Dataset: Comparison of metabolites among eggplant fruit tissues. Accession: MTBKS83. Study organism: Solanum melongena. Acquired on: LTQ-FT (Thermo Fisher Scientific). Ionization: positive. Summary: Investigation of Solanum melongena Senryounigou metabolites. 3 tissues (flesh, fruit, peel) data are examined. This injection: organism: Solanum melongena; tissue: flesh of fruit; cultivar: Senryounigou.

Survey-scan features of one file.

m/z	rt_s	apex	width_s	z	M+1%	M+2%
380.027	2952	7.5e2	22	-	-	-
1102.581	2952	7.2e2	43	-	-	-
376.008	2952	4.4e2	19	-	-	-
842.672	2954	9.6e2	27	-	-	-
1133.710	2960	2.2e3	114	-	-	-
1124.821	2960	1.5e3	22	-	-	-
1125.745	2960	1.3e3	65	-	-	-
376.047	2960	1.2e3	54	-	-	-
707.478	2960	9.4e2	16	-	-	-
1101.636	2962	1.5e3	38	-	-	-
810.373	2962	1.1e3	38	-	-	-
376.019	2965	1.9e3	27	-	-	-
1132.654	2965	1.4e3	81	1	88	-
1036.704	2965	7.3e2	19	-	-	-
280.264	2968	3.0e3	16	-	-	-
540.612	2968	2.1e3	86	-	-	-
1139.783	2968	1.5e3	73	-	-	-
724.422	2968	1.4e3	43	-	-	-
1123.433	2968	1.1e3	231	-	-	-
1132.574	2968	1.0e3	90	-	-	-
725.463	2968	9.7e2	95	-	-	-
391.276	2968	6.5e2	38	-	-	-
1124.784	2971	1.9e3	19	-	-	-
724.514	2971	1.4e3	57	-	-	-
562.322	2971	1.2e3	87	-	-	-
1120.697	2971	9.3e2	41	-	-	-
738.472	2971	8.1e2	35	-	-	-
1140.702	2973	3.0e3	164	-	-	-
810.393	2973	1.0e3	30	-	-	-
117.589	2973	1.0e3	11	-	-	-
1134.794	2973	7.5e2	22	-	-	-
745.422	2976	1.2e3	30	-	-	-
391.298	2976	9.4e2	27	-	-	-
1125.761	2979	1.1e3	62	-	-	-
1140.787	2979	1.1e3	97	-	-	-
724.469	2979	9.0e2	92	-	-	-
724.549	2979	7.2e2	41	-	-	-
873.634	2979	6.6e2	19	-	-	-
1133.617	2981	9.0e2	30	-	-	-
1102.536	2981	6.9e2	27	-	-	-
236.184	2984	2.6e3	35	-	-	-
1124.558	2984	2.6e3	372	-	-	-
1125.712	2984	2.4e3	60	-	-	-
885.552	2984	1.1e3	30	-	-	-
569.817	2984	1.0e3	54	-	-	-
1124.742	2987	2.8e3	367	-	-	-
1123.862	2987	8.4e2	87	-	-	-
377.034	2987	6.8e2	24	-	-	-
1140.745	2990	2.3e3	317	-	-	-
309.998	2990	1.3e3	51	-	-	-
742.539	2990	1.2e3	57	-	-	-
435.775	2990	9.0e2	24	-	-	-
610.299	2990	6.3e2	16	-	-	-
874.584	2995	1.1e3	57	-	-	-
382.030	2995	9.7e2	30	-	-	-
810.875	2995	8.6e2	27	-	-	-
610.269	2995	8.2e2	30	-	-	-
726.498	2998	2.0e3	97	-	-	-
376.019	2998	1.9e3	84	-	-	-
1125.628	2998	1.1e3	51	-	-	-
561.790	2998	6.4e2	16	-	-	-
1494.459	3000	1.3e3	22	-	-	-
1118.629	3003	1.2e3	38	-	-	-
708.436	3003	1.0e3	41	-	-	-
379.029	3003	7.0e2	43	-	-	-
707.477	3006	1.5e3	14	-	-	-
1101.621	3006	1.1e3	32	-	-	-
724.528	3006	1.0e3	224	-	-	-
188.017	3006	9.6e2	68	-	-	-
738.529	3006	9.5e2	43	-	-	-
1101.832	3006	9.3e2	30	-	-	-
569.806	3009	1.1e3	212	-	-	-
392.286	3009	9.1e2	22	-	-	-
1118.594	3009	7.7e2	51	-	-	-
727.510	3011	1.7e3	54	-	-	-
610.259	3011	9.0e2	38	-	-	-
872.501	3011	7.2e2	38	-	-	-
1036.799	3014	1.4e3	27	-	-	-
717.526	3014	1.2e3	32	-	-	-
707.416	3014	1.1e3	128	-	-	-
1141.747	3014	1.1e3	70	-	-	-
1118.554	3014	8.9e2	51	-	-	-
377.041	3017	1.7e3	43	-	-	-
1124.786	3017	1.5e3	22	-	-	-
1118.649	3017	1.0e3	121	-	-	-
380.012	3017	7.2e2	19	-	-	-
685.513	3017	4.9e2	24	-	-	-
378.039	3019	2.3e3	13	-	-	-
1132.661	3019	1.4e3	19	-	-	-
810.460	3019	9.5e2	16	-	-	-
379.031	3019	7.0e2	24	-	-	-
376.012	3019	6.6e2	35	-	-	-
873.613	3019	5.8e2	19	-	-	-
1139.570	3022	2.7e3	245	-	-	-
729.526	3022	1.3e3	133	-	-	-
569.827	3022	1.3e3	168	-	-	-
1036.704	3022	1.0e3	29	-	-	-
436.277	3022	6.6e2	11	-	-	-
377.041	3025	2.3e3	116	-	-	-
1126.686	3025	2.0e3	134	-	-	-
378.016	3025	1.7e3	27	-	-	-
810.941	3025	1.2e3	19	-	-	-
561.831	3025	8.6e2	93	-	-	-
308.001	3027	1.6e3	27	-	-	-
1123.472	3030	1.4e3	92	-	-	-
1125.515	3030	1.2e3	131	-	-	-
610.308	3030	6.4e2	19	-	-	-
1124.628	3033	2.3e3	43	-	-	-
745.423	3033	1.3e3	11	-	-	-
1102.792	3033	1.1e3	95	-	-	-
1140.489	3033	9.8e2	30	-	-	-
562.322	3033	9.0e2	51	-	-	-
810.831	3033	6.9e2	21	-	-	-
728.544	3033	6.1e2	38	-	-	-
739.511	3035	2.8e3	186	-	-	-
1123.783	3035	2.6e3	54	-	-	-
1119.697	3035	2.3e3	19	-	-	-
1140.572	3035	2.0e3	244	-	-	-
1139.782	3035	1.5e3	66	-	-	-
570.309	3035	1.4e3	16	-	-	-
1123.899	3035	1.1e3	48	-	-	-
707.492	3035	1.1e3	32	-	-	-
1019.683	3035	9.2e2	54	-	-	-
1102.580	3035	7.6e2	19	-	-	-
561.840	3035	7.5e2	22	-	-	-
235.177	3038	2.1e3	106	-	-	-
1141.545	3038	6.5e2	13	-	-	-
1123.366	3038	6.2e2	22	-	-	-
1133.573	3041	7.3e2	24	-	-	-
1102.534	3041	7.3e2	35	-	-	-
469.354	3044	2.2e3	106	-	-	-
391.292	3044	7.3e2	51	-	-	-
716.523	3046	2.9e3	135	-	-	-
1029.811	3046	1.1e3	54	-	-	-
569.817	3046	9.7e2	70	-	-	-
380.027	3046	9.6e2	92	-	-	-
378.016	3049	2.0e3	11	-	-	-
610.265	3049	6.5e2	27	-	-	-
810.896	3049	5.8e2	27	-	-	-
778.538	3052	1.6e3	78	-	-	-
1132.616	3052	9.4e2	24	-	-	-
810.869	3052	9.2e2	13	-	-	-
810.459	3052	7.3e2	22	-	-	-
716.486	3052	7.2e2	16	-	-	-
1102.720	3054	3.0e3	27	-	-	-
1125.711	3054	2.5e3	59	-	-	-
1125.745	3054	1.4e3	81	-	-	-
1118.862	3054	1.1e3	24	-	-	-
1101.830	3054	1.0e3	51	-	-	-
1124.439	3054	8.7e2	65	-	-	-
1125.628	3054	8.2e2	22	-	-	-
725.460	3057	1.4e3	13	-	-	-
1139.527	3057	1.1e3	80	-	-	-
1132.649	3057	1.1e3	122	1	100	-
607.265	3057	1.1e3	52	-	-	-
377.024	3057	6.1e2	43	-	-	-
1133.710	3060	1.9e3	32	-	-	-
724.457	3060	1.8e3	71	-	-	-
309.998	3060	1.2e3	38	-	-	-
1125.563	3060	1.1e3	54	-	-	-
224.077	3060	8.4e2	19	-	-	-
376.048	3062	1.3e3	128	-	-	-
117.589	3062	6.0e2	19	-	-	-
1028.808	3065	1.9e3	59	-	-	-
1146.754	3065	1.2e3	57	-	-	-
1139.485	3065	9.0e2	58	-	-	-
998.771	3065	8.2e2	24	-	-	-
435.775	3068	7.5e2	19	-	-	-
1102.538	3068	7.3e2	39	-	-	-
1315.740	3071	1.8e3	95	1	81	-
562.322	3071	1.5e3	39	-	-	-
1101.604	3071	1.0e3	46	-	-	-
1120.697	3071	9.6e2	27	-	-	-
725.477	3071	9.0e2	22	-	-	-
708.434	3071	8.9e2	104	-	-	-
1140.788	3071	8.9e2	74	-	-	-
1126.716	3071	8.2e2	43	-	-	-
236.184	3073	2.7e3	63	-	-	-
1121.732	3073	1.6e3	16	-	-	-
1332.032	3073	1.0e3	30	-	-	-
1125.767	3073	8.6e2	22	-	-	-
609.243	3073	8.4e2	120	-	-	-
702.474	3073	6.8e2	19	-	-	-
872.501	3073	6.5e2	19	-	-	-
569.852	3073	6.2e2	42	-	-	-
235.168	3073	5.7e2	22	-	-	-
551.351	3076	1.6e3	19	-	-	-
573.488	3076	9.8e2	36	-	-	-
810.372	3076	9.1e2	115	-	-	-
379.030	3076	7.8e2	32	-	-	-
725.530	3076	6.9e2	22	-	-	-
236.177	3076	6.7e2	25	-	-	-
377.998	3076	4.2e2	19	-	-	-
1020.752	3079	2.9e3	28	-	-	-
554.176	3079	2.1e3	14	-	-	-
1141.616	3079	1.3e3	24	-	-	-
378.050	3079	1.0e3	76	-	-	-
1125.598	3079	7.7e2	27	-	-	-
810.331	3079	7.7e2	20	-	-	-
1014.793	3081	1.7e3	27	-	-	-
378.029	3081	1.6e3	117	1	42	71
609.268	3081	1.4e3	50	-	-	-
537.150	3081	1.3e3	11	-	-	-
188.017	3081	1.1e3	55	-	-	-
382.029	3081	1.1e3	59	-	-	-
436.290	3081	7.0e2	59	-	-	-
997.766	3084	1.7e3	52	-	-	-
1038.781	3084	1.4e3	20	-	-	-
609.230	3084	1.3e3	226	-	-	-
1023.784	3084	9.5e2	19	-	-	-
1118.553	3084	7.2e2	65	-	-	-
1139.825	3084	5.9e2	28	-	-	-
561.820	3087	1.9e3	248	-	-	-
376.019	3087	1.8e3	33	-	-	-
304.641	3087	1.4e3	76	-	-	-
1119.629	3087	6.7e2	25	-	-	-
378.016	3089	2.1e3	47	-	-	-
874.584	3089	1.2e3	25	-	-	-
1146.755	3089	1.1e3	78	-	-	-
1101.872	3089	9.3e2	26	-	-	-
610.259	3089	8.5e2	50	-	-	-
559.343	3089	7.9e2	107	-	-	-
1036.707	3089	7.8e2	30	-	-	-
1141.746	3089	7.8e2	37	-	-	-
561.778	3089	7.6e2	45	-	-	-
540.612	3093	2.8e3	37	-	-	-
378.042	3093	1.6e3	33	-	-	-
1124.789	3093	1.1e3	25	-	-	-
810.874	3093	8.6e2	69	-	-	-
1118.600	3093	8.1e2	26	-	-	-
1119.695	3096	2.5e3	53	-	-	-
1124.822	3096	1.3e3	48	-	-	-
810.895	3098	7.3e2	34	-	-	-
377.033	3098	5.8e2	47	-	-	-
811.919	3101	1.0e3	62	-	-	-
382.030	3101	9.7e2	40	-	-	-
710.485	3101	8.8e2	14	-	-	-
707.497	3101	5.9e2	28	-	-	-
378.046	3104	8.8e2	57	-	-	-
1133.666	3107	6.6e2	20	-	-	-
189.015	3107	5.7e2	75	-	-	-
1142.719	3107	4.3e2	28	-	-	-
1101.636	3110	1.4e3	40	-	-	-
1118.858	3110	9.8e2	34	-	-	-
1135.750	3110	7.6e2	17	-	-	-
1139.489	3110	7.6e2	28	-	-	-
376.013	3110	5.2e2	37	-	-	-
540.947	3112	2.2e3	94	-	-	-
1118.776	3112	2.1e3	102	1	62	-
378.016	3112	1.5e3	23	-	-	-
550.830	3112	6.7e2	37	-	-	-
1140.830	3112	5.6e2	22	-	-	-
309.998	3115	9.6e2	25	-	-	-
376.054	3115	6.2e2	52	-	-	-
610.211	3115	5.4e2	44	-	-	-
379.046	3115	4.7e2	34	-	-	-
745.502	3118	1.6e3	66	-	-	-
1120.698	3118	1.2e3	11	-	-	-
1118.627	3118	9.8e2	71	-	-	-
377.023	3118	4.8e2	67	-	-	-
559.353	3121	6.9e2	91	-	-	-
873.526	3121	5.7e2	23	-	-	-
1102.612	3124	9.2e2	46	-	-	-
551.854	3124	6.8e2	29	-	-	-
435.789	3124	6.6e2	131	-	-	-
724.473	3124	4.3e2	17	-	-	-
380.018	3124	3.7e2	20	-	-	-
810.460	3127	5.5e2	58	-	-	-
871.453	3127	5.5e2	47	-	-	-
1125.595	3127	5.2e2	14	-	-	-
391.273	3127	5.0e2	35	-	-	-
266.233	3129	5.0e2	20	-	-	-
377.031	3129	4.9e2	26	-	-	-
1133.650	3129	4.0e2	26	-	-	-
378.016	3132	1.4e3	12	-	-	-
610.260	3132	5.7e2	41	-	-	-
1119.558	3132	5.1e2	29	-	-	-
1141.614	3132	4.7e2	32	-	-	-
1124.477	3132	4.5e2	24	-	-	-
1101.609	3135	9.6e2	131	-	-	-
746.506	3135	8.4e2	26	-	-	-
1121.731	3135	7.5e2	87	-	-	-
188.014	3135	5.1e2	24	-	-	-
561.841	3135	4.9e2	58	-	-	-
377.043	3138	1.2e3	15	-	-	-
707.476	3138	7.9e2	26	-	-	-
872.503	3138	6.3e2	160	-	-	-
376.014	3138	4.4e2	24	-	-	-
117.589	3138	4.4e2	53	-	-	-
435.802	3138	3.2e2	18	-	-	-
810.326	3141	3.9e2	21	-	-	-
1133.837	3141	3.9e2	18	-	-	-
611.286	3144	8.6e2	18	-	-	-
1104.702	3144	7.4e2	85	-	-	-
610.236	3144	4.2e2	18	-	-	-
1102.870	3144	3.4e2	21	-	-	-
378.044	3147	8.4e2	62	-	-	-
1124.837	3147	6.9e2	21	-	-	-
609.243	3147	5.5e2	32	-	-	-
1103.646	3147	4.7e2	27	-	-	-
810.351	3147	4.7e2	26	-	-	-
559.855	3150	4.9e2	41	-	-	-
436.284	3153	7.1e2	100	-	-	-
1125.765	3153	6.4e2	32	-	-	-
610.308	3153	4.2e2	18	-	-	-
561.781	3153	4.1e2	18	-	-	-
710.483	3156	6.3e2	38	-	-	-
1103.588	3156	6.1e2	50	-	-	-
941.639	3156	5.8e2	24	-	-	-
1140.527	3156	3.2e2	24	-	-	-
435.775	3162	9.8e2	83	-	-	-
1118.854	3162	6.6e2	71	-	-	-
609.322	3162	4.7e2	24	-	-	-
379.031	3162	4.5e2	59	-	-	-
1109.667	3165	9.9e2	29	-	-	-
1118.646	3165	9.5e2	62	-	-	-
1102.539	3165	6.7e2	59	-	-	-
871.626	3168	2.2e3	306	1	82	23
308.001	3168	7.6e2	56	-	-	-
709.483	3168	6.4e2	44	-	-	-
873.476	3168	5.8e2	18	-	-	-
1101.831	3171	7.0e2	82	-	-	-
824.550	3171	7.0e2	23	-	-	-
708.435	3171	4.3e2	23	-	-	-
376.019	3174	1.0e3	15	-	-	-
391.293	3174	4.1e2	26	-	-	-
377.030	3174	3.9e2	70	-	-	-
1139.476	3177	4.2e2	47	-	-	-
1101.551	3177	4.2e2	24	-	-	-
872.604	3180	2.3e3	198	-	-	-
1125.629	3180	6.9e2	111	-	-	-
1140.490	3180	5.7e2	18	-	-	-
610.260	3180	5.1e2	108	-	-	-
871.499	3182	1.2e3	196	-	-	-
1125.597	3182	7.3e2	71	-	-	-
609.230	3182	5.4e2	129	-	-	-
810.460	3182	5.0e2	38	-	-	-
1139.525	3182	4.3e2	15	-	-	-
380.027	3182	3.9e2	24	-	-	-
1124.436	3182	3.2e2	24	-	-	-
872.554	3185	2.0e3	85	1	36	-
435.757	3185	3.8e2	50	-	-	-
1123.899	3188	4.6e2	41	-	-	-
871.525	3191	2.6e3	307	-	-	-
1494.465	3191	7.0e2	53	-	-	-
1125.787	3191	6.5e2	44	-	-	-
595.472	3191	5.5e2	41	-	-	-
188.018	3191	4.6e2	24	-	-	-
871.474	3194	1.3e3	157	1	55	-
810.371	3194	5.6e2	50	-	-	-
1123.293	3194	4.3e2	44	-	-	-
236.179	3194	3.2e2	38	-	-	-
871.554	3197	2.9e3	201	-	-	-
699.596	3197	6.2e2	18	-	-	-
304.640	3197	5.4e2	21	-	-	-
1123.736	3203	2.5e3	38	-	-	-
872.528	3203	1.6e3	198	-	-	-
376.019	3203	9.8e2	27	-	-	-
873.609	3203	9.4e2	35	-	-	-
1120.697	3203	6.9e2	69	-	-	-
1141.613	3203	5.6e2	32	-	-	-
561.841	3203	5.6e2	41	-	-	-
871.452	3203	5.5e2	27	-	-	-
561.790	3203	4.7e2	61	-	-	-
609.318	3203	4.2e2	32	-	-	-
724.471	3203	3.6e2	24	-	-	-
256.263	3209	2.1e3	18	-	-	-
235.168	3209	3.0e2	21	-	-	-
872.679	3209	3.0e2	29	-	-	-
1132.661	3212	7.1e2	61	-	-	-
436.277	3212	6.4e2	143	-	-	-
559.344	3212	3.9e2	38	-	-	-
1118.552	3212	3.7e2	21	-	-	-
872.555	3215	1.5e3	108	-	-	-
609.267	3215	6.7e2	108	-	-	-
1123.406	3215	6.2e2	56	-	-	-
561.843	3215	5.5e2	46	-	-	-
1132.613	3215	4.4e2	21	-	-	-
738.482	3215	3.3e2	23	-	-	-
376.019	3218	8.4e2	15	-	-	-
1123.864	3218	7.8e2	198	-	-	-
561.811	3218	4.2e2	32	-	-	-
435.758	3218	3.7e2	29	-	-	-
378.039	3221	1.6e3	29	-	-	-
1101.636	3224	7.5e2	29	-	-	-
436.289	3224	7.0e2	102	-	-	-
435.802	3224	5.3e2	73	-	-	-
435.781	3227	8.3e2	126	-	-	-
1125.516	3227	7.5e2	88	-	-	-
117.589	3227	4.3e2	38	-	-	-
871.703	3227	4.2e2	26	-	-	-
304.634	3227	4.2e2	14	-	-	-
1124.591	3229	1.7e3	254	1	35	-
1125.743	3229	8.4e2	75	-	-	-
1123.435	3229	8.0e2	216	1	59	-
380.042	3229	6.9e2	78	-	-	-
304.640	3229	5.7e2	32	-	-	-
1133.612	3229	5.6e2	20	-	-	-
898.579	3229	5.3e2	17	-	-	-
378.051	3229	4.6e2	43	-	-	-
